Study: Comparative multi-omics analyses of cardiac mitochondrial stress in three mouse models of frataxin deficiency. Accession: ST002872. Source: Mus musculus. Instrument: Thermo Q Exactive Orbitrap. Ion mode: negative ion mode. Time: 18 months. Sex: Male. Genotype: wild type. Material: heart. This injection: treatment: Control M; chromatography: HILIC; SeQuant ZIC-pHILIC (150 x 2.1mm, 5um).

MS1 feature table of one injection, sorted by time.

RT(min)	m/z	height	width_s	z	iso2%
6.76	388.086	2.6e4	11	-	-
6.76	125.900	1.9e4	12	-	-
6.76	486.066	1.7e4	9	-	-
6.76	97.041	1.6e4	21	-	-
6.76	128.018	1.6e4	53	-	-
6.76	160.025	1.5e4	13	-	-
6.76	213.150	1.4e4	19	-	-
6.76	183.041	1.3e4	9	-	-
6.76	136.051	1.2e4	8	-	-
6.79	109.001	3.2e4	31	-	-
6.79	204.000	1.9e4	23	-	-
6.79	197.045	1.6e4	47	-	-
6.79	150.948	1.6e4	19	-	-
6.79	117.075	1.6e4	62	-	-
6.79	277.144	1.5e4	33	-	-
6.79	213.067	1.4e4	37	-	-
6.79	150.003	1.3e4	18	-	-
6.81	322.060	6.5e4	13	-	-
6.81	306.083	4.9e4	13	-	-
6.81	177.048	2.2e4	39	-	-
6.81	222.030	2.2e4	11	-	-
6.81	253.031	2.2e4	19	-	-
6.81	269.026	2.0e4	30	-	-
6.81	106.041	1.8e4	63	-	-
6.81	112.012	1.5e4	29	-	-
6.81	76.012	1.5e4	51	-	-
6.81	152.071	1.5e4	8	-	-
6.81	166.062	1.3e4	9	-	-
6.81	328.078	1.3e4	5	-	-
6.83	246.075	9.1e4	14	-	-
6.83	103.004	3.2e4	25	-	-
6.83	101.981	1.6e4	17	-	-
6.83	132.868	1.4e4	23	-	-
6.85	249.049	4.6e4	15	-	-
6.85	242.007	3.4e4	19	-	-
6.85	198.041	1.4e4	18	-	-
6.87	127.001	1.1e5	267	-	-
6.87	125.900	2.6e4	13	-	-
6.87	111.028	1.7e4	27	-	-
6.87	215.994	1.5e4	18	-	-
6.89	163.018	3.2e4	13	-	-
6.89	139.023	1.9e4	150	-	-
6.89	157.025	1.9e4	144	-	-
6.89	171.041	1.8e4	151	-	-
6.89	110.044	1.3e4	48	-	-
6.89	144.038	1.3e4	15	-	-
6.89	193.050	1.2e4	9	-	-
6.91	201.088	6.3e4	13	-	-
6.91	133.041	2.3e4	141	-	-
6.91	302.135	2.0e4	13	-	-
6.91	140.072	1.5e4	20	-	-
6.91	186.077	1.4e4	12	-	-
6.93	338.088	6.5e4	9	-	-
6.93	170.082	1.8e4	30	-	-
6.93	187.061	1.7e4	25	-	-
6.95	420.118	4.4e4	19	-	-
6.95	121.041	2.8e4	118	-	-
6.95	145.062	2.4e4	26	-	-
6.95	177.034	1.9e4	91	-	-
6.95	119.039	1.8e4	15	-	-
6.95	238.085	1.7e4	10	-	-
6.97	130.082	6.5e4	7	-	-
6.97	154.037	2.9e4	19	-	-
6.97	130.080	2.2e4	12	-	-
6.97	199.097	2.0e4	99	-	-
6.97	94.981	1.8e4	23	-	-
6.97	752.342	1.7e4	7	-	-
6.97	209.057	1.5e4	6	-	-
6.97	100.012	1.4e4	12	-	-
6.97	221.030	1.2e4	11	-	-
6.99	169.098	1.2e5	15	-	-
6.99	130.042	5.7e4	109	-	-
6.99	208.029	3.7e4	12	-	-
6.99	239.140	3.2e4	41	-	-
6.99	144.103	3.1e4	15	-	-
6.99	670.340	2.8e4	9	-	-
6.99	130.095	1.9e4	10	-	-
6.99	284.111	1.7e4	15	-	-
6.99	154.993	1.7e4	96	-	-
6.99	128.040	1.6e4	28	-	-
6.99	205.025	1.5e4	9	-	-
6.99	122.036	1.4e4	14	-	-
7.02	213.124	1.1e5	12	-	-
7.02	142.998	1.1e5	14	-	-
7.02	344.132	7.6e4	19	-	-
7.02	325.107	7.4e4	11	-	-
7.02	288.076	5.7e4	16	-	-
7.02	304.103	4.8e4	7	-	-
7.02	668.360	4.8e4	10	-	-
7.02	110.976	3.6e4	17	-	-
7.02	188.093	3.5e4	14	-	-
7.02	134.074	3.4e4	15	-	-
7.02	465.245	2.9e4	12	-	-
7.02	547.248	2.5e4	12	-	-
7.02	333.203	2.2e4	7	-	-
7.02	187.015	1.8e4	94	-	-
7.02	360.097	1.8e4	14	-	-
7.02	185.154	1.6e4	64	-	-
7.02	178.064	1.6e4	11	-	-
7.02	199.134	1.6e4	12	-	-
